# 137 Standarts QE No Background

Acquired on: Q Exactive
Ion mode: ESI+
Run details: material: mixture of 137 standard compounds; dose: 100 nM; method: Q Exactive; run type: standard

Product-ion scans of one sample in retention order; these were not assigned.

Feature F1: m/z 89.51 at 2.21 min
87.005 999
77.999 258

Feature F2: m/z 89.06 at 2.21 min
87.005 999
77.999 240
86.004 102
76.998 45

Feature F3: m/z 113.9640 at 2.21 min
90.948 999
113.964 384
91.058 106
108.959 82
79.055 53
96.081 31

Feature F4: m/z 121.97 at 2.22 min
116.967 999
80.946 740
98.956 210

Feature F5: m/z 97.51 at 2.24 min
86.004 999
76.998 475
90.948 386
95.009 245
86.008 147
79.949 121
79.022 84
79.055 75
80.002 62

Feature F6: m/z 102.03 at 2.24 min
79.019 999
97.008 473
88.024 457
78.998 200
84.053 198

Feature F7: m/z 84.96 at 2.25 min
84.960 999
85.029 161
85.065 122
85.051 19

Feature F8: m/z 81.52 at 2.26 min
79.055 999
79.019 907
77.102 90

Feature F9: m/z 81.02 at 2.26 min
81.018 999
79.055 101
79.019 18

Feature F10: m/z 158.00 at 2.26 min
125.003 999
106.992 949
97.008 248
78.998 95
158.003 26
102.092 23

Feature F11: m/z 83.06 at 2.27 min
83.061 999
80.035 545

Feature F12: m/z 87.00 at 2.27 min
77.999 999
76.054 692
77.887 601

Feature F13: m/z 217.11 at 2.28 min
173.081 999
155.070 735
111.044 432
193.948 250
199.097 108
129.070 73
83.050 71
101.060 59
95.049 52

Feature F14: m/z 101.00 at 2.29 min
83.050 999
89.003 146
101.004 56
83.086 32
82.942 27
82.012 27
98.008 27

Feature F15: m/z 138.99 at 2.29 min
115.970 999
138.986 723
79.950 233
97.960 110
121.029 82
116.972 33
114.971 32
93.070 29
95.086 21
84.960 21
83.050 21
121.102 21

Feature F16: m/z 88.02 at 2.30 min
86.004 999
76.999 491
88.022 289
77.989 77
85.008 72
79.022 72

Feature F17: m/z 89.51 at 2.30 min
87.005 999
77.999 271
75.497 55
87.506 29

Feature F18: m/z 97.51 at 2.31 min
86.004 999
76.999 519
86.007 331
95.009 225
90.948 184
79.950 99
79.055 62

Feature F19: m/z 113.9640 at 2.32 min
90.948 999
113.964 481
91.058 111
79.055 70
108.959 68
96.081 31
86.061 20

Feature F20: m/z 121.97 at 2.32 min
116.967 999
80.946 791
98.956 223

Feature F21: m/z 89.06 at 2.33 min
87.005 999
77.999 296
86.003 55
76.999 34

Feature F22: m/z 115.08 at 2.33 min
97.065 999
90.948 60
79.055 60
91.949 50
97.029 47
78.950 41
97.102 35

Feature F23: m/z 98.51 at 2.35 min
87.005 999
80.946 232
77.999 151
81.071 80
90.948 75
96.010 73

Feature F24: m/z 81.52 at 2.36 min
79.019 999
79.055 719

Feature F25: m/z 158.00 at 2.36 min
125.003 999
106.992 833
97.008 246
78.998 107
158.003 59
111.968 24
102.092 22

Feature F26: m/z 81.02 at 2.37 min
81.018 999
79.055 102
79.019 11

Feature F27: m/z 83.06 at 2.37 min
83.061 999
80.035 428

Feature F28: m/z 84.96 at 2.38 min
84.960 999
85.029 160
85.065 121
85.052 17

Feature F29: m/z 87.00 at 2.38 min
77.999 999
85.007 192

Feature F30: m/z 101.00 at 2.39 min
83.050 999
89.003 247
82.012 54
101.004 40
98.008 39
82.943 30

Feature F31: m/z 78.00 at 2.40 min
77.999 999

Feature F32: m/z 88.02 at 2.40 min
86.004 999
76.999 375
88.022 250
86.008 145
77.003 83

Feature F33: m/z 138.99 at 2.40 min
115.970 999
138.986 654
79.950 266
97.960 109
121.029 80
114.971 33
116.973 31
83.050 26
93.070 25
121.101 25
95.086 21
84.960 20

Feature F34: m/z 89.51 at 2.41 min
87.005 999
78.000 231
75.497 42
87.506 21

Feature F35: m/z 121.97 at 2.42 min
116.967 999
80.946 781
98.956 215

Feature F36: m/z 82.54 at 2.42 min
80.035 999
80.058 92

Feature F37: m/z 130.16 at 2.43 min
130.159 999
88.953 176
97.008 146
78.998 59
120.024 45
84.045 13
89.940 12

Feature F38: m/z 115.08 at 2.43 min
97.065 999
91.948 61
79.055 53

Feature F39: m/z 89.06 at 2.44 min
87.005 999
77.999 235
86.004 67
76.999 27

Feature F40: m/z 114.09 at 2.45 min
114.092 999
90.948 614
91.058 80
108.959 48
79.055 43
96.081 19
97.065 19
86.061 13

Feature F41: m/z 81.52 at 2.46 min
79.018 999
79.055 599

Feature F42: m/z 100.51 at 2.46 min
83.050 999
86.004 641
89.002 592
98.008 353
83.086 278
76.999 216
95.009 112
82.074 96
82.942 48

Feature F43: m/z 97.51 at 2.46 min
86.004 999
76.999 520
86.007 415
90.948 134
95.009 113
79.950 109
88.953 99
79.055 74

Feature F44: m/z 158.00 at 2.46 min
125.003 999
106.992 839
97.008 226
78.998 109
95.086 99
102.092 29
158.003 22

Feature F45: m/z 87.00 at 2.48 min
85.007 999
78.000 828

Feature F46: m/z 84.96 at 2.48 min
84.960 999
85.029 162
85.065 126
85.051 24

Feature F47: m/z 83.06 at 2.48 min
83.061 999
80.035 183

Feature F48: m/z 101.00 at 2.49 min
83.050 999
89.003 95
87.002 42
82.012 33
82.942 31
101.004 26
83.086 23
98.008 22

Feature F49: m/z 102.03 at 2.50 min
79.019 999
97.008 993
88.024 192
78.998 174
84.053 136

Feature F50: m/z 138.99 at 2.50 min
115.970 999
138.986 646
79.950 231
97.960 110
121.029 100
116.973 38
114.971 34
93.070 25
83.050 23

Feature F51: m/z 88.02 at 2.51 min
86.004 999
76.999 490
88.022 308
86.008 222
79.022 102
79.018 95
85.008 89
76.928 62

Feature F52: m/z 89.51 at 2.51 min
87.005 999
77.999 273

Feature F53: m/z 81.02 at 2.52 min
81.018 999
79.055 128
79.019 26

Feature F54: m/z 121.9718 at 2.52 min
116.967 999
80.946 773
98.956 232

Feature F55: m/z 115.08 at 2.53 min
97.065 999
97.102 49
79.055 49
78.950 48
97.029 47
90.948 41

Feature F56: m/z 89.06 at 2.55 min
87.005 999
77.999 279
89.060 65
86.004 46
76.999 21

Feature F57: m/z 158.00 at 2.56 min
125.003 999
106.992 878
97.008 252
78.998 142
158.003 59
95.086 46
102.092 23

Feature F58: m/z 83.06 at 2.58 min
83.061 999
80.035 689

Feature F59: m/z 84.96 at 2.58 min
84.960 999
85.029 137
85.066 116
85.051 23

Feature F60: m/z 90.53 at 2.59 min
79.019 999
88.005 532
88.024 367
84.946 53
